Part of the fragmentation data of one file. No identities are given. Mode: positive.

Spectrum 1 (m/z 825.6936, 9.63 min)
s 20-100%	825.6936
m 5-20%	91.7447

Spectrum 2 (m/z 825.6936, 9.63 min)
s 20-100%	825.6935
m 5-20%	91.7446

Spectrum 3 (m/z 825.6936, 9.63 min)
s 20-100%	825.6934

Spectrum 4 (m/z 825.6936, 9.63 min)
s 20-100%	825.6937

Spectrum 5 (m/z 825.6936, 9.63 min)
s 20-100%	825.6938

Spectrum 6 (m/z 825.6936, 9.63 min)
s 20-100%	825.6936

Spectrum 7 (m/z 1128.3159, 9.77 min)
s 20-100%	1128.3163 429.0886 355.0699 299.0619 239.0952 221.0845 149.0450
m 5-20%	359.0287 281.0511 225.0430

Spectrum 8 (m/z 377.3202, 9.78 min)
s 20-100%	377.3202

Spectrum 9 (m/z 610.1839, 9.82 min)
s 20-100%	610.1840 355.0699

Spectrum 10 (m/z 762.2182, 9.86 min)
s 20-100%	762.2188 184.0734
m 5-20%	185.0768 86.0964

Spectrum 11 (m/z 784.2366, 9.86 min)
s 20-100%	724.4937 146.9818

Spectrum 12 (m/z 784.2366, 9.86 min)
s 20-100%	724.4955 146.9819

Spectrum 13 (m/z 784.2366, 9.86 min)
s 20-100%	724.4959

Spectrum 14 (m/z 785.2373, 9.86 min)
s 20-100%	785.6060 785.2466 784.5705

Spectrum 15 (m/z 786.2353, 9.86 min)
s 20-100%	184.0734
m 5-20%	786.2426

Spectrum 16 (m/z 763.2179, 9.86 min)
s 20-100%	301.0595 184.0735

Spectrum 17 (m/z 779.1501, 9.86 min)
s 20-100%	779.1501

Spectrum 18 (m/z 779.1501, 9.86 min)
s 20-100%	779.1506

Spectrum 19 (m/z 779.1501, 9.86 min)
s 20-100%	779.1505

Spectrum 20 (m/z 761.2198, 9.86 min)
s 20-100%	184.0734 124.9999 86.0964
m 5-20%	149.0449

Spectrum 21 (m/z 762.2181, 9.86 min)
s 20-100%	184.0734 124.9998 86.0964

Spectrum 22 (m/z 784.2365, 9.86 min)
s 20-100%	783.5655

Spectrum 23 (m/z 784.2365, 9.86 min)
s 20-100%	783.5707

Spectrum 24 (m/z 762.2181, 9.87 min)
s 20-100%	762.2194 184.0734
m 5-20%	301.0596

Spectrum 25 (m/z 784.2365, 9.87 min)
s 20-100%	784.2476 783.5659

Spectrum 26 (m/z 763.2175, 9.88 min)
s 20-100%	184.0733

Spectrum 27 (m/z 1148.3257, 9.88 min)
s 20-100%	429.0890 371.1015 357.0681 356.0706 355.0701 299.0616 285.0088 268.9768 225.0428 149.0450

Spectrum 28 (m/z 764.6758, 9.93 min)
s 20-100%	493.4253

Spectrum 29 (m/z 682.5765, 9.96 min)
s 20-100%	377.3201
m 5-20%	682.5762 393.3151 159.1168 157.1013

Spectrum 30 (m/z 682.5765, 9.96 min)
s 20-100%	682.5770 377.3202

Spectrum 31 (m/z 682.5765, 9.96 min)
s 20-100%	665.4590 377.3202

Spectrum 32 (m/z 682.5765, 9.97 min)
s 20-100%	682.5766

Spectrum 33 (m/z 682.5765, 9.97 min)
s 20-100%	377.3201 157.1013

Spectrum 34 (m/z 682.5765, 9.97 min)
s 20-100%	377.3203 157.1013

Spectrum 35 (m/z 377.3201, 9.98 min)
s 20-100%	377.3202 69.0699

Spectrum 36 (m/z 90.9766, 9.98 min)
s 20-100%	88.0756 81.0447
m 5-20%	90.9766 87.0916 82.0525

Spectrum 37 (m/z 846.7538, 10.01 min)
s 20-100%	846.7537

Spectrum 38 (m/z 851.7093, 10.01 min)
s 20-100%	851.7088
m 5-20%	94.6353

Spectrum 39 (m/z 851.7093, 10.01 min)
s 20-100%	851.7089
m 5-20%	94.6353

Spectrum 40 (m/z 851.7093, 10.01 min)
s 20-100%	851.7088

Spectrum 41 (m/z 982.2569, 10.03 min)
s 20-100%	982.2571

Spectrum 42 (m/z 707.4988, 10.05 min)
s 20-100%	707.4988 685.4351 681.4832 680.4799 664.4568 663.4534 202.0777 144.9822
m 5-20%	686.4384 146.9803

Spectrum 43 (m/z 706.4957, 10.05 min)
s 20-100%	663.4534 607.3907 495.2657 439.2032 184.0734

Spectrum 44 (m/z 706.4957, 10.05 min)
s 20-100%	663.4536 607.3907 551.3291 439.2034 383.1405 327.0783 184.0734 86.0964

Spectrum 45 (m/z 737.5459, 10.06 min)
s 20-100%	737.5359 466.3972 465.3936

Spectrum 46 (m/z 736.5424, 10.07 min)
s 20-100%	465.3949

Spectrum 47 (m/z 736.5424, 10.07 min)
s 20-100%	736.5364
m 5-20%	575.5046 465.3941 81.8386

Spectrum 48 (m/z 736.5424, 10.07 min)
s 20-100%	736.5319 575.5029 465.3936

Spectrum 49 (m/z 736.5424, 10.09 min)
s 20-100%	575.5035 547.4717 465.3936
m 5-20%	437.3622

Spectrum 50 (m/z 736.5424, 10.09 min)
s 20-100%	736.5383
m 5-20%	465.3931
w 0-5%	81.8386

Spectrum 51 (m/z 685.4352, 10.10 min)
s 20-100%	685.4353
w 0-5%	685.7444 685.6774 685.1262

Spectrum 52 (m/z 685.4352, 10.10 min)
s 20-100%	685.4351
w 0-5%	76.1601

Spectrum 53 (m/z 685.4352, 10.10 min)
s 20-100%	685.4357
w 0-5%	76.1602

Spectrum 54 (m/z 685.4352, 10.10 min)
s 20-100%	685.4357
w 0-5%	76.1602

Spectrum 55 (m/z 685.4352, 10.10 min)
s 20-100%	685.4357
w 0-5%	76.1602

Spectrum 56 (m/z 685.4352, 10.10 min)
s 20-100%	685.4349
w 0-5%	76.1601

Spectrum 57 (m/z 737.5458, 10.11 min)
s 20-100%	737.5458 736.5424

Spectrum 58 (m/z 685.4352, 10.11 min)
s 20-100%	685.4355
w 0-5%	76.1601

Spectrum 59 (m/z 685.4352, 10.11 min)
s 20-100%	685.4347
w 0-5%	76.1601

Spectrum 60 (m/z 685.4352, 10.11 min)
s 20-100%	685.4354
w 0-5%	76.1601

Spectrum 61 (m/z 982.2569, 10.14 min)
s 20-100%	982.2571

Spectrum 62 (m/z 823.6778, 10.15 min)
s 20-100%	823.6794
m 5-20%	755.5380

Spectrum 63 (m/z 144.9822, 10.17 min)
s 20-100%	144.9822

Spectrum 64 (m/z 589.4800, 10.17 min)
s 20-100%	589.4800

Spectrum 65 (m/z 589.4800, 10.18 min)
s 20-100%	589.4801
m 5-20%	65.4982

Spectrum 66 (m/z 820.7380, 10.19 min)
s 20-100%	820.7381

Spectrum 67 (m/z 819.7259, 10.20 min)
s 20-100%	819.7317 548.4751 547.4717

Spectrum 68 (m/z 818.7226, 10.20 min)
s 20-100%	818.7279 547.4722

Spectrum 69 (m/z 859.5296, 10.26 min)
s 20-100%	859.5297

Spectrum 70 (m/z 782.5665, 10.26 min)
s 20-100%	782.5667

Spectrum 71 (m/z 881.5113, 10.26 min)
s 20-100%	881.5114

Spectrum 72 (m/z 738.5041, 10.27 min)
s 20-100%	738.5038
m 5-20%	164.0085

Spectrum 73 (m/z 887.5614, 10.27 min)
s 20-100%	887.5613

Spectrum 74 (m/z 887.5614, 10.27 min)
s 20-100%	887.5621 283.0191

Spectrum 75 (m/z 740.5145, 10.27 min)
s 20-100%	740.5137 697.4692 164.0085 120.9662

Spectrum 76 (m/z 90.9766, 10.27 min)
s 20-100%	90.9766

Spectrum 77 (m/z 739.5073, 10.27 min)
s 20-100%	739.5074 738.5040

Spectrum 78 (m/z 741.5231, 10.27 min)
s 20-100%	741.5231 740.5193

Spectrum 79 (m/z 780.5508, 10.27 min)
s 20-100%	780.5508

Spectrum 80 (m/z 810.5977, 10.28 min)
s 20-100%	810.5975

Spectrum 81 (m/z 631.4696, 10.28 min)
s 20-100%	631.4697

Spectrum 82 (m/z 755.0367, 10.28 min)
s 20-100%	755.0364
m 5-20%	754.0290

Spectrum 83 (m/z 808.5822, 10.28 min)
s 20-100%	808.5821

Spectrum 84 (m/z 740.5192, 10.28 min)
s 20-100%	740.5193

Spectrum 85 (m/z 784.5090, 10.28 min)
s 20-100%	784.5088 782.4985

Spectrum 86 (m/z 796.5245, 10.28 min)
s 20-100%	796.5245

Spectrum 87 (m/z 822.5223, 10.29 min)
s 20-100%	822.5222

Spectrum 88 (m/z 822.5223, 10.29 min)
s 20-100%	822.5225 754.5350
m 5-20%	755.5369 695.4616 146.9819

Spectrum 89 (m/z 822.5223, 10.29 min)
s 20-100%	822.5225 754.5352
m 5-20%	755.5382 695.4625 146.9820

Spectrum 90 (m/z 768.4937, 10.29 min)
s 20-100%	768.4933

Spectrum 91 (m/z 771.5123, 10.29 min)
s 20-100%	771.5123 770.5089

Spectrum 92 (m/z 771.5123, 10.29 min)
s 20-100%	771.5114 712.4393
m 5-20%	162.9559 86.0964

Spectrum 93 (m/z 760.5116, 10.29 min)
s 20-100%	760.5112

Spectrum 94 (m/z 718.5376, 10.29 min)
s 20-100%	718.5377

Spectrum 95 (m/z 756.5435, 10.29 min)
s 20-100%	756.5452 184.0734 124.9999 86.0964
m 5-20%	697.4689 573.4765 146.9818

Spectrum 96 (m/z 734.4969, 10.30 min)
s 20-100%	734.4963

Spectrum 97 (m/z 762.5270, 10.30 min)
s 20-100%	762.5266

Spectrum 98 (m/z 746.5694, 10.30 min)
s 20-100%	746.5693

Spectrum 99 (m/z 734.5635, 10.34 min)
s 20-100%	732.5534 719.5412 718.5378 716.5221 202.0777
m 5-20%	734.5634 730.5376 203.0809 110.0200 81.0447

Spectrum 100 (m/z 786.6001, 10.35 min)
s 20-100%	786.6000
